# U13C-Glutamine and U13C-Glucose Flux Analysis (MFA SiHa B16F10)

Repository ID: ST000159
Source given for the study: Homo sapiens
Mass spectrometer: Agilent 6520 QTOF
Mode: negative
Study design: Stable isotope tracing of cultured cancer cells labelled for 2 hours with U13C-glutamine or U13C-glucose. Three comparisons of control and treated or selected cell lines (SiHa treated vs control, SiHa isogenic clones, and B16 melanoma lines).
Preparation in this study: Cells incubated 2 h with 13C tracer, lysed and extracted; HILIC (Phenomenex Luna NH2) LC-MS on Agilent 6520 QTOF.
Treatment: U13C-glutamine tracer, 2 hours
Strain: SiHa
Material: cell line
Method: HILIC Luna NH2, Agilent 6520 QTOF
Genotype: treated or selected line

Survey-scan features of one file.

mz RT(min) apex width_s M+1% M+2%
177.034 14.56 1.2e3 5 - -
343.096 14.56 1.0e3 9 - -
304.165 14.56 9.6e2 7 - -
561.071 14.58 1.8e3 19 - -
462.110 14.58 1.1e3 14 - -
265.146 14.59 1.7e3 10 - -
522.082 14.59 1.3e3 20 - -
357.018 14.59 1.0e3 9 - -
150.076 14.59 9.8e2 36 - -
306.071 14.63 2.8e3 5 - -
256.896 14.63 2.0e3 19 - -
196.927 14.63 1.8e3 25 - -
274.902 14.63 1.7e3 21 - -
304.112 14.64 1.0e3 13 - -
461.290 14.68 1.1e3 22 - -
211.076 14.68 9.9e2 22 - -
272.875 14.68 9.9e2 29 - -
169.047 14.71 1.2e3 13 - -
318.149 14.71 9.8e2 19 - -
258.921 14.73 2.2e3 62 - -
416.266 14.73 1.2e3 9 - -
235.180 14.74 1.2e3 62 - -
188.941 14.74 1.1e3 25 - -
214.920 14.76 1.2e3 14 - -
289.116 14.76 1.1e3 6 - -
186.974 14.76 1.1e3 76 - -
234.922 14.78 2.8e3 27 - -
174.061 14.78 1.2e3 9 - -
192.070 14.78 1.1e3 34 - -
258.040 14.81 1.4e3 19 - -
364.890 14.81 1.2e3 17 - -
370.869 14.81 1.1e3 31 - -
352.862 14.81 1.1e3 6 - -
233.924 14.83 3.0e3 22 - -
288.914 14.83 2.6e3 39 - -
253.021 14.83 1.3e3 21 - -
447.276 14.83 1.3e3 139 - -
155.947 14.84 3.3e3 67 - -
195.043 14.84 1.6e3 6 - -
314.026 14.84 1.5e3 21 - -
294.889 14.84 1.3e3 17 - -
196.994 14.84 1.1e3 28 - -
293.129 14.84 1.1e3 16 - -
339.034 14.84 1.0e3 13 - -
325.021 14.86 1.6e3 6 - -
176.930 14.86 1.3e3 31 - -
249.037 14.86 1.2e3 14 - -
256.897 14.86 1.1e3 6 - -
208.935 14.88 3.5e3 42 16 65
271.099 14.88 1.4e3 48 - -
214.917 14.88 1.4e3 13 - -
289.111 14.88 1.4e3 8 - -
138.940 14.89 1.8e3 30 - -
247.046 14.89 1.8e3 9 - -
371.243 14.91 1.0e3 18 - -
270.887 14.93 9.8e2 8 - -
433.293 14.94 1.6e3 64 - -
533.107 14.94 1.0e3 13 - -
511.124 14.98 2.1e3 22 - -
167.998 14.98 1.4e3 16 - -
264.006 14.98 1.0e3 5 - -
253.019 14.99 1.5e3 14 - -
145.061 15.03 2.0e3 24 - -
167.043 15.03 1.6e3 28 - -
193.056 15.03 1.2e3 57 - -
570.089 15.04 1.9e3 23 - -
372.022 15.04 1.4e3 29 - -
351.044 15.08 1.1e3 23 - -
796.226 15.09 2.0e3 16 39 -
127.052 15.09 1.6e3 24 - -
181.060 15.09 1.5e3 19 - -
333.076 15.11 2.2e3 27 - -
141.066 15.11 1.5e3 28 - -
199.074 15.11 1.2e3 19 - -
566.002 15.11 1.1e3 22 42 -
483.090 15.11 9.9e2 9 - -
679.105 15.13 2.1e3 23 31 -
185.057 15.13 1.3e3 24 - -
818.209 15.13 1.1e3 18 - -
152.930 15.13 9.9e2 27 - -
197.056 15.14 2.3e3 23 - -
277.107 15.14 2.1e3 18 - -
198.088 15.14 1.9e3 20 - -
184.109 15.14 1.8e3 24 - -
143.102 15.14 1.3e3 18 - -
255.079 15.14 1.2e3 14 - -
227.202 15.14 1.0e3 58 - -
310.087 15.16 3.2e3 29 - -
179.046 15.16 2.2e3 21 - -
695.079 15.16 2.1e3 22 35 32
444.020 15.16 1.7e3 26 - -
254.962 15.16 1.2e3 6 - -
675.100 15.16 9.7e2 21 - -
210.088 15.18 3.2e3 21 - -
345.036 15.18 2.9e3 30 - -
346.030 15.18 2.8e3 29 22 -
640.157 15.18 2.4e3 16 - -
155.082 15.18 2.4e3 21 - -
154.027 15.18 2.0e3 24 - -
153.066 15.18 1.7e3 27 - -
